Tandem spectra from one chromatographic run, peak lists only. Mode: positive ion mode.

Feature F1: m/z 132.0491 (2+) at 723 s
intense	90.0554
moderate	87.0556
faint	134.6053; 133.9963; 114.0667; 100.6487; 88.4590; 84.6749; 78.3565; 78.3274; 69.8941; 66.4827; 64.5180; 64.2339; 62.7738; 62.2098; 62.0914; 61.2317; 60.7072; 60.5776; 58.9283; 56.1982

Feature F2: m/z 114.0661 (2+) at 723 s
intense	114.0663
moderate	104.0821; 86.0716; 72.0449
faint	89.3213; 88.4596; 84.6733; 81.5203; 78.3803; 78.3602; 78.3285; 69.8926; 69.3303; 65.8165; 62.7313; 62.4331; 62.2108; 62.1631; 59.3019; 51.6510

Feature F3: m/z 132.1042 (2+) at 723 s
intense	90.0554
moderate	87.0557
faint	115.0503; 114.0664

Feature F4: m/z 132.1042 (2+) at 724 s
intense	90.0554
moderate	87.0558
faint	115.0505; 114.0662

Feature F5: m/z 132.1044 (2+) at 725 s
intense	90.0554
moderate	87.0558
faint	133.9948; 115.0505; 114.0664; 100.6464; 91.2060; 88.4589; 86.0723; 84.6723; 78.3583; 71.5963; 69.8934; 62.8407; 62.7301; 62.2988; 61.3611; 61.2293; 60.9677; 60.8382; 59.6803; 54.8706

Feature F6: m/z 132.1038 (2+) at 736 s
intense	90.0554
moderate	87.0556
faint	113.5282; 100.6469; 95.6734; 91.6852; 88.4607; 87.2683; 84.6746; 82.9555; 78.3567; 63.5330; 62.8423; 62.7319; 62.2983; 61.4946; 60.9692; 60.4477; 60.0621; 56.5192; 54.3215; 51.9115

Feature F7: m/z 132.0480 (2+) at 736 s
intense	90.0554
moderate	87.0558
faint	133.9969; 129.4221; 115.5407; 106.2501; 105.0688; 100.6507; 84.6779; 78.3636; 78.3587; 69.8951; 69.8690; 67.3104; 66.6572; 63.5302; 62.5681; 61.2302; 59.0512; 58.8664; 58.3105; 57.5826

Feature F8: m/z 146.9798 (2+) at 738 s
intense	130.0499; 84.0448
moderate	123.9641; 100.6476; 88.4569; 86.1605; 78.3577; 78.3533; 69.8912; 64.9275; 62.7728; 62.7044; 62.2112; 61.2296; 56.0500
faint	158.4214; 145.3710; 109.9545; 84.6406

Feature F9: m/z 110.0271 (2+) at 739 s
intense	110.0271; 93.0451; 92.0168; 83.0609; 56.0501
moderate	117.3454; 100.6495; 88.4620; 84.6752; 78.7432; 78.3606; 70.6944; 69.8959; 63.8107; 63.2563; 63.2524; 62.5678; 62.2121; 62.0933; 58.8019; 58.3713; 50.9530

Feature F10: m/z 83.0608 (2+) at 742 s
intense	83.0608; 56.0501
faint	88.4583; 84.6761; 78.7597; 78.3572; 69.8924; 66.7057; 63.2527; 62.1638; 60.3357; 59.8071; 58.5552; 54.0346

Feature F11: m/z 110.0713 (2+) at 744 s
intense	110.0715; 93.0451; 92.0169; 83.0609; 56.0501
moderate	123.0436; 115.5355; 102.8862; 88.4578; 84.6744; 82.0532; 81.0453; 78.3592; 77.8113; 69.8923; 63.8106; 63.2541; 62.2094; 61.8955; 59.8711; 59.3021
faint	64.5181

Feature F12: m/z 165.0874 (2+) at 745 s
intense	165.0881; 118.0793
moderate	102.0714; 100.0558; 89.0684; 88.4588; 88.0607; 84.6745; 78.3583; 62.2975; 61.4951
faint	157.2635; 155.2124; 87.0527; 65.6720; 62.8411; 62.7524; 62.2090; 62.1622; 60.9678; 60.0574; 58.9269

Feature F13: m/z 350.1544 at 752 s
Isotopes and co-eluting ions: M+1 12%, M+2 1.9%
intense	133.9958; 79.9215; 79.0915; 69.8923; 59.9344

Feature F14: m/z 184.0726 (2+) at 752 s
intense	184.0728; 124.9999; 86.0970
moderate	115.5365; 100.6444; 98.9843; 88.4556; 84.6753; 78.3583; 78.3232; 71.0734; 69.8927; 63.2545; 62.7286; 62.2119; 62.1646; 62.1613; 60.0815; 58.8034; 58.4327; 58.0663; 57.5822

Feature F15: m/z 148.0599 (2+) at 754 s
intense	84.0449; 56.0502
moderate	133.9927; 133.3123; 130.0497; 102.0552; 100.6495; 88.8575; 88.4577; 87.9430; 84.6797; 78.3585; 69.8676; 66.8594; 65.6718; 64.9467; 64.2329; 62.8404; 62.2980; 62.2134; 61.2300; 59.6794

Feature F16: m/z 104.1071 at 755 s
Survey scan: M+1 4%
intense	104.1073; 60.0814
moderate	58.0657
faint	70.9157; 69.8936; 62.9296; 59.0735; 59.0524

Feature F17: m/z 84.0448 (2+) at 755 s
intense	84.0448; 56.0501
moderate	88.4578; 78.3587; 78.3254; 75.9281; 69.8920; 69.6470; 63.9521; 63.8108; 62.7065; 62.2110; 62.1641; 61.4936; 61.2307; 60.3185; 58.6795
faint	92.6610; 70.9216; 53.1017

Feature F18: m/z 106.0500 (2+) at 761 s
intense	60.0450
moderate	88.0399
faint	120.1172; 106.0501; 100.6510; 89.7862; 88.8578; 88.4585; 84.6764; 84.4274; 80.3354; 78.3589; 78.3300; 69.8951; 64.9279; 63.8111; 62.7325; 62.2080; 62.1634; 62.0946; 61.4945; 61.2304

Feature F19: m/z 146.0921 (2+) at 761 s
intense	87.0446; 60.0814
moderate	146.0922; 86.0606
faint	133.9980; 127.4494; 108.1933; 100.6492; 95.1598; 88.4590; 88.4018; 86.2309; 78.3606; 78.3287; 69.8937; 62.7069; 62.2091; 61.7603; 61.4928; 60.7082; 60.0562; 58.9274

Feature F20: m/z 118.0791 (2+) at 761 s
intense	118.0787; 100.0761; 100.0560; 89.0683; 87.0445; 84.6735; 69.0342; 60.0575
moderate	78.3571; 78.3285; 69.8934; 69.8660; 67.1593; 63.2536; 62.7303; 62.5690; 62.2094; 61.2974; 60.7072; 59.3665; 59.1767; 58.9268

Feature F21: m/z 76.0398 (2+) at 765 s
intense	76.0399; 60.7069; 58.0659
moderate	88.4577; 87.9488; 84.6770; 82.5436; 80.3204; 78.4185; 78.3574; 69.8933; 64.2333; 63.6724; 63.3920; 62.2989; 62.2111; 62.0936; 60.5768; 56.9867; 51.5775

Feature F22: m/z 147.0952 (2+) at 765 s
intense	147.0953; 130.0498; 88.4569; 88.0479; 87.0639; 87.0447; 84.0448; 78.3554; 63.2544; 61.0848; 60.0816
moderate	115.5376; 100.6455; 86.0607; 84.8532; 78.3601; 78.3256; 63.8120; 63.1164; 62.7058; 62.2099; 60.1895

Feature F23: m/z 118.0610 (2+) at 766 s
intense	118.0612; 101.0350; 76.0399; 73.0403; 72.0562; 55.0297
moderate	100.0558; 89.0683; 87.0444; 69.0339; 60.0572
faint	133.9949; 100.0757; 88.4568; 88.0607; 84.7882; 84.7825; 78.3545; 69.8924; 63.2533; 61.4942; 57.8238

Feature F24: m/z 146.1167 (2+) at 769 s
intense	87.0445; 86.0605; 60.0563
moderate	146.1170; 133.9977; 128.0818; 111.0555; 104.0704; 69.0340; 61.6284; 60.4474; 60.0814
faint	115.5400; 92.6577; 84.6819; 84.6764; 72.9419; 64.8039; 62.3840; 62.2122; 60.8367; 59.4277

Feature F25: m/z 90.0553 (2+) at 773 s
intense	100.6475; 95.5869; 90.0553; 88.4567; 87.0428; 84.6755; 82.1287; 78.3576; 69.9694; 69.8942; 67.6163; 66.8593; 63.8129; 63.1164; 62.2111; 61.2314; 60.4483; 60.0614

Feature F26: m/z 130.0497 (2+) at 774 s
intense	84.0449
moderate	130.0504; 78.3569; 61.2307; 56.0502
faint	131.5884; 100.6434; 88.8592; 88.4575; 85.0290; 84.5135; 80.5166; 78.9334; 69.8927; 69.8662; 66.8576; 64.0910; 63.8100; 63.1166; 62.2093; 62.0938; 50.8524

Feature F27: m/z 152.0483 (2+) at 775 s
intense	152.0487; 88.4581; 87.0794; 86.0718; 78.3560; 62.5690; 59.0484
moderate	128.8135; 119.0692; 101.9295; 100.6471; 100.6406; 96.4720; 90.9659; 89.6008; 84.6761; 66.7631; 66.5569; 62.7075; 62.2091; 62.0929; 61.4952

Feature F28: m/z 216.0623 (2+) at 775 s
intense	220.4864; 133.9975; 100.6478; 78.3589; 64.2309; 63.3919; 62.2100; 62.0607; 61.3608; 57.8239; 57.1051; 52.9806

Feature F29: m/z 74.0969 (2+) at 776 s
intense	74.0970
moderate	88.4613; 84.6754; 78.3585; 69.8927; 65.5249; 62.2098; 62.0916; 60.4460
faint	94.3420; 63.5114; 62.7313; 61.8939; 59.8078; 54.1484

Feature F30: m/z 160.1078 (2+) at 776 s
intense	160.1080; 101.0601; 60.0814; 59.0498; 55.0549
moderate	100.0759; 83.0498; 58.0659
faint	157.2585; 100.6420; 84.6745; 78.3575; 69.8920; 66.8571; 63.8109; 62.8409; 62.2979; 62.0922; 61.4954; 61.2299; 60.0565; 56.0503

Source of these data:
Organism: Mus musculus
Acquired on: Thermo Q Exactive Orbitrap
Sample: time: postnatal day 17; treatment: L-serine; material: retina; dose: 0.6 ug/g body weight; health: oxygen-induced retinopathy; strain: C57BL/6J
Data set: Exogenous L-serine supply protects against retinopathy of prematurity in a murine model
